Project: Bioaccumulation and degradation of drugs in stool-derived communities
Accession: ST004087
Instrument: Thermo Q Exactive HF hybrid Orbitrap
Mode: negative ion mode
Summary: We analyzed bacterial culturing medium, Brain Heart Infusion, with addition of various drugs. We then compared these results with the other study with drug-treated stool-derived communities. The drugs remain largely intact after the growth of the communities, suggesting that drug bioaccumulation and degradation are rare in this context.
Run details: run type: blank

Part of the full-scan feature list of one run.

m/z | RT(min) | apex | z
415.234 | 0.41 | 2.2e5 | -
287.033 | 0.41 | 2.2e5 | -
339.181 | 0.41 | 2.1e5 | -
325.166 | 0.41 | 2.0e5 | -
445.208 | 0.41 | 2.0e5 | -
489.271 | 0.41 | 1.9e5 | -
291.008 | 0.41 | 1.9e5 | -
371.244 | 0.41 | 1.9e5 | -
389.219 | 0.41 | 1.9e5 | -
429.213 | 0.41 | 1.9e5 | -
345.119 | 0.41 | 1.9e5 | -
447.188 | 0.41 | 1.9e5 | -
475.219 | 0.41 | 1.8e5 | -
449.204 | 0.41 | 1.8e5 | -
323.014 | 0.41 | 1.8e5 | -
267.124 | 0.41 | 1.8e5 | -
153.055 | 0.41 | 1.8e5 | -
373.223 | 0.41 | 1.8e5 | -
369.192 | 0.41 | 1.8e5 | -
355.140 | 0.41 | 1.7e5 | -
463.219 | 0.41 | 1.7e5 | -
295.119 | 0.41 | 1.7e5 | -
385.224 | 0.41 | 1.7e5 | -
111.007 | 0.41 | 1.7e5 | -
473.240 | 0.41 | 1.7e5 | -
413.218 | 0.41 | 1.7e5 | -
413.255 | 0.41 | 1.6e5 | -
281.140 | 0.41 | 1.5e5 | -
337.030 | 0.41 | 1.5e5 | -
461.204 | 0.41 | 1.5e5 | -
433.172 | 0.41 | 1.5e5 | -
138.019 | 0.41 | 1.4e5 | -
399.167 | 0.41 | 1.4e5 | -
477.271 | 0.41 | 1.4e5 | -
403.234 | 0.41 | 1.4e5 | -
415.161 | 0.41 | 1.4e5 | -
353.161 | 0.41 | 1.4e5 | -
321.018 | 0.41 | 1.3e5 | -
429.250 | 0.41 | 1.3e5 | -
473.276 | 0.41 | 1.2e5 | -
443.193 | 0.41 | 1.2e5 | -
457.208 | 0.41 | 1.1e5 | -
489.235 | 0.41 | 1.1e5 | -
505.266 | 0.41 | 1.1e5 | -
195.066 | 0.41 | 1.1e5 | -
155.107 | 0.42 | 2.7e5 | -
165.055 | 0.42 | 2.7e5 | -
403.161 | 0.42 | 2.6e5 | -
371.172 | 0.42 | 2.6e5 | -
361.187 | 0.42 | 2.6e5 | -
359.135 | 0.42 | 2.5e5 | -
377.182 | 0.42 | 2.4e5 | -
259.083 | 0.42 | 2.3e5 | -
259.001 | 0.42 | 2.3e5 | -
329.197 | 0.42 | 2.3e5 | -
195.102 | 0.42 | 2.3e5 | -
289.093 | 0.42 | 2.2e5 | -
371.208 | 0.42 | 2.2e5 | -
137.060 | 0.42 | 2.2e5 | -
311.169 | 0.42 | 2.1e5 | -
325.185 | 0.42 | 2.1e5 | -
407.193 | 0.42 | 2.0e5 | -
226.995 | 0.42 | 2.0e5 | -
239.015 | 0.42 | 2.0e5 | -
237.035 | 0.42 | 2.0e5 | -
183.102 | 0.42 | 1.9e5 | -
405.214 | 0.42 | 1.9e5 | -
188.997 | 0.42 | 1.9e5 | -
349.187 | 0.42 | 1.9e5 | -
333.018 | 0.42 | 1.8e5 | -
157.086 | 0.42 | 1.8e5 | -
301.012 | 0.42 | 1.8e5 | -
303.181 | 0.42 | 1.8e5 | -
449.312 | 0.42 | 1.7e5 | -
271.022 | 0.42 | 1.7e5 | -
369.156 | 0.42 | 1.7e5 | -
301.093 | 0.42 | 1.7e5 | -
345.192 | 0.42 | 1.7e5 | -
433.245 | 0.42 | 1.7e5 | -
389.146 | 0.42 | 1.7e5 | -
445.245 | 0.42 | 1.7e5 | -
435.224 | 0.42 | 1.6e5 | -
333.192 | 0.42 | 1.6e5 | -
165.019 | 0.42 | 1.6e5 | -
315.028 | 0.42 | 1.6e5 | -
167.071 | 0.42 | 1.5e5 | -
207.009 | 0.42 | 1.5e5 | -
225.150 | 0.42 | 1.5e5 | -
375.130 | 0.42 | 1.5e5 | -
449.240 | 0.42 | 1.5e5 | -
269.006 | 0.42 | 1.4e5 | -
267.010 | 0.42 | 1.4e5 | -
221.024 | 0.42 | 1.4e5 | -
224.999 | 0.42 | 1.3e5 | -
251.015 | 0.42 | 1.3e5 | -
171.007 | 0.42 | 1.3e5 | -
421.209 | 0.42 | 1.3e5 | -
429.177 | 0.42 | 1.2e5 | -
357.119 | 0.42 | 1.2e5 | -
291.109 | 0.42 | 1.2e5 | -
211.061 | 0.42 | 1.2e5 | -
351.009 | 0.42 | 1.2e5 | -
123.044 | 0.42 | 1.2e5 | -
335.171 | 0.42 | 1.1e5 | -
162.982 | 0.42 | 1.1e5 | -
381.019 | 0.42 | 1.1e5 | -
281.026 | 0.42 | 1.0e5 | -
347.034 | 0.42 | 9.5e4 | -
365.024 | 0.42 | 9.4e4 | -
321.120 | 0.43 | 2.5e5 | -
387.129 | 0.43 | 2.4e5 | -
141.016 | 0.43 | 2.1e5 | -
331.103 | 0.43 | 2.1e5 | -
236.999 | 0.43 | 2.0e5 | -
379.162 | 0.43 | 1.9e5 | -
331.023 | 0.43 | 1.8e5 | -
205.072 | 0.43 | 1.6e5 | -
175.002 | 0.43 | 1.6e5 | -
371.134 | 0.43 | 1.5e5 | -
349.013 | 0.43 | 1.5e5 | -
204.993 | 0.43 | 1.2e5 | -
339.200 | 0.43 | 1.1e5 | -
152.996 | 0.43 | 1.1e5 | -
98.024 | 0.44 | 1.5e5 | -
173.926 | 0.44 | 2.3e5 | -
228.070 | 0.44 | 1.1e5 | -
378.141 | 0.44 | 8.7e4 | -
110.975 | 0.44 | 7.3e4 | -
190.880 | 0.44 | 6.3e4 | -
410.167 | 0.44 | 5.8e4 | -
255.822 | 0.45 | 2.6e5 | -
350.110 | 0.45 | 1.6e5 | -
195.811 | 0.45 | 1.4e5 | -
259.816 | 0.45 | 8.8e4 | -
364.125 | 0.45 | 8.0e4 | -
380.157 | 0.45 | 7.0e4 | -
394.172 | 0.45 | 5.9e4 | -
257.819 | 0.46 | 2.6e5 | -
113.024 | 0.46 | 2.4e5 | -
207.918 | 0.46 | 2.1e5 | -
248.922 | 0.46 | 1.6e5 | -
101.933 | 0.46 | 7.8e4 | -
363.877 | 0.46 | 7.3e4 | -
163.928 | 0.46 | 7.2e4 | -
146.965 | 0.46 | 7.1e4 | -
139.014 | 0.46 | 6.8e4 | -
194.924 | 0.46 | 6.0e4 | -
338.110 | 0.46 | 5.4e4 | -
396.152 | 0.46 | 5.0e4 | -
180.899 | 0.47 | 1.6e5 | -
197.808 | 0.47 | 1.6e5 | -
219.087 | 0.47 | 1.3e5 | -
216.877 | 0.47 | 8.9e4 | -
182.896 | 0.47 | 6.8e4 | -
132.030 | 0.47 | 6.6e4 | -
233.067 | 0.47 | 5.9e4 | -
104.025 | 0.47 | 5.7e4 | -
339.838 | 0.47 | 5.5e4 | -
233.971 | 0.47 | 4.8e4 | -
307.020 | 0.47 | 4.7e4 | -
122.024 | 0.47 | 4.4e4 | -
140.985 | 0.47 | 2.7e5 | -
159.102 | 0.47 | 2.5e5 | -
148.043 | 0.47 | 1.7e5 | -
117.928 | 0.47 | 1.2e5 | -
87.924 | 0.47 | 1.1e5 | -
352.125 | 0.47 | 9.4e4 | -
323.091 | 0.47 | 8.6e4 | -
165.074 | 0.47 | 8.6e4 | -
253.085 | 0.47 | 8.3e4 | -
114.055 | 0.47 | 7.3e4 | -
82.953 | 0.47 | 7.2e4 | -
336.130 | 0.47 | 6.5e4 | -
257.984 | 0.47 | 6.2e4 | -
322.114 | 0.47 | 6.0e4 | -
147.941 | 0.47 | 5.4e4 | -
309.111 | 0.47 | 4.2e4 | -
347.007 | 0.48 | 2.7e5 | -
231.124 | 0.48 | 2.4e5 | -
318.125 | 0.48 | 1.9e5 | -
269.065 | 0.48 | 9.9e4 | -
369.036 | 0.48 | 7.7e4 | -
276.018 | 0.48 | 7.5e4 | -
257.124 | 0.48 | 6.8e4 | -
317.023 | 0.48 | 5.9e4 | -
403.022 | 0.48 | 5.3e4 | -
130.114 | 0.48 | 5.0e4 | -
181.087 | 0.49 | 2.2e5 | -
197.045 | 0.49 | 1.5e5 | -
109.065 | 0.49 | 1.4e5 | -
401.059 | 0.49 | 7.1e4 | -
355.140 | 0.49 | 7.0e4 | -
258.143 | 0.49 | 5.8e4 | -
207.139 | 0.49 | 5.3e4 | -
111.007 | 0.49 | 6.9e4 | -
111.081 | 0.50 | 1.8e5 | -
302.981 | 0.50 | 1.7e5 | -
95.049 | 0.50 | 1.5e5 | -
182.045 | 0.50 | 1.2e5 | -
123.081 | 0.50 | 9.1e4 | -
